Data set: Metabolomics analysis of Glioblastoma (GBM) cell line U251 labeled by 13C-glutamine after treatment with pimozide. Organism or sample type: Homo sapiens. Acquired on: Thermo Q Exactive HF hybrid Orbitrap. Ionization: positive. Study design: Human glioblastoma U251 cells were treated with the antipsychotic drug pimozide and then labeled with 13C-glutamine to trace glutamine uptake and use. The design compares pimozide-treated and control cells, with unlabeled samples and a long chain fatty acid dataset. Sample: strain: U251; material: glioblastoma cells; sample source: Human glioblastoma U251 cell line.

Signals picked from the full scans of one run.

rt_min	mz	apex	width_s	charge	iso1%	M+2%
1.72	96.080	6.6e5	3	-	-	-
1.72	115.088	6.2e5	3	-	-	-
1.72	79.054	1.9e5	2	-	-	-
1.73	136.073	3.9e5	3	-	-	-
1.73	144.982	2.0e5	32	-	-	-
1.74	74.096	3.4e5	83	-	-	-
1.74	256.153	2.4e5	3	-	-	-
1.75	60.081	5.3e5	19	-	-	-
1.75	564.357	1.9e5	5	1	22	-
1.76	134.060	3.3e5	11	-	-	-
1.78	520.332	2.7e5	5	-	-	-
1.78	142.938	1.5e5	20	-	-	-
1.78	131.118	2.0e5	7	-	-	-
1.80	476.306	4.5e5	4	1	25	-
1.80	179.127	9.8e5	4	-	-	-
1.80	251.041	1.8e5	7	-	-	-
1.80	138.066	1.7e5	13	-	-	-
1.81	196.154	4.1e5	4	-	-	-
1.81	216.196	1.7e5	3	-	-	-
1.81	201.109	2.5e5	4	-	-	-
1.82	84.081	5.1e5	16	-	-	-
1.82	131.053	2.0e5	10	-	-	-
1.82	158.154	5.4e5	14	-	-	-
1.82	419.315	5.3e5	37	1	32	-
1.82	432.237	2.6e5	7	1	27	-
1.82	222.079	1.7e5	9	-	-	-
1.82	70.065	4.3e5	10	-	-	-
1.83	432.279	7.2e5	4	1	20	-
1.83	84.044	4.4e5	2	-	-	-
1.84	61.028	1.1e6	9	-	-	-
1.85	69.045	3.9e5	1	-	-	-
1.86	84.044	4.4e5	15	-	-	-
1.87	388.253	9.1e5	5	1	20	-
1.90	135.101	1.5e5	6	-	-	-
1.90	88.039	1.6e5	3	-	-	-
1.92	60.081	3.9e5	50	-	-	-
1.94	157.084	1.6e5	5	-	-	-
1.94	283.174	4.3e5	4	1	13	-
1.95	74.060	4.5e5	6	-	-	-
1.95	424.101	3.2e5	15	1	20	-
1.95	246.169	1.9e5	3	-	-	-
1.96	214.252	2.6e5	3	-	-	-
1.97	436.398	1.5e5	3	-	-	-
1.97	228.097	2.2e5	8	-	-	-
1.98	177.069	1.6e5	10	-	-	-
2.00	162.076	3.0e5	12	-	-	-
2.00	86.060	2.9e5	2	-	-	-
2.01	256.175	1.1e6	4	1	13	-
2.01	408.367	6.1e5	3	1	25	3
2.01	74.060	4.1e5	2	-	-	-
2.01	391.341	3.6e5	3	1	25	-
2.01	413.323	2.7e5	3	-	-	-
2.02	508.420	2.5e5	3	1	29	-
2.02	69.045	4.1e5	11	-	-	-
2.03	86.060	3.0e5	1	-	-	-
2.03	132.065	1.8e5	12	-	-	-
2.04	86.060	2.6e5	44	-	-	-
2.04	243.206	2.1e5	3	1	20	-
2.04	74.060	4.1e5	16	-	-	-
2.04	139.050	1.8e5	16	-	-	-
2.06	630.068	1.6e5	34	-	-	-
2.06	163.053	1.7e5	21	-	-	-
2.07	196.126	5.0e5	3	-	-	-
2.07	69.045	4.1e5	3	-	-	-
2.07	212.149	6.3e5	3	1	8	-
2.09	245.112	2.0e5	6	-	-	-
2.09	121.039	1.5e5	16	-	-	-
2.11	69.045	4.2e5	5	-	-	-
2.11	258.169	1.5e5	3	1	10	-
2.13	255.159	3.6e5	2	1	15	-
2.13	272.185	3.3e5	2	1	18	-
2.13	79.021	2.5e5	6	-	-	-
2.14	89.071	2.1e5	11	-	-	-
2.14	176.055	1.9e5	18	-	-	-
2.15	144.065	1.9e5	4	-	-	-
2.15	278.159	1.7e5	5	-	-	-
2.15	219.079	1.7e5	19	-	-	-
2.16	104.053	5.0e5	20	-	-	-
2.16	229.143	2.4e5	4	-	-	-
2.16	160.042	1.6e5	26	-	-	-
2.16	167.092	3.9e5	23	-	-	-
2.16	109.101	4.5e5	2	1	10	-
2.16	155.106	3.0e5	4	1	9	-
2.16	173.117	2.3e5	2	-	-	-
2.17	262.163	1.5e5	5	1	11	-
2.18	152.054	4.9e5	19	-	-	-
2.18	402.356	3.0e5	2	1	24	-
2.19	215.127	3.2e5	2	1	10	-
2.19	237.148	2.1e5	2	-	-	-
2.19	426.357	1.9e5	1	1	32	-
2.19	211.132	3.1e5	4	-	-	-
2.19	210.088	1.7e5	6	-	-	-
2.19	290.159	1.7e5	8	-	-	-
2.19	246.169	2.0e5	2	-	-	-
2.19	107.049	4.3e5	1	-	-	-
2.19	95.085	4.2e5	3	-	-	-
2.19	269.211	1.6e5	3	-	-	-
2.20	197.117	3.5e5	2	1	13	-
2.20	387.192	3.1e5	1	1	26	-
2.20	398.325	2.4e5	1	1	23	-
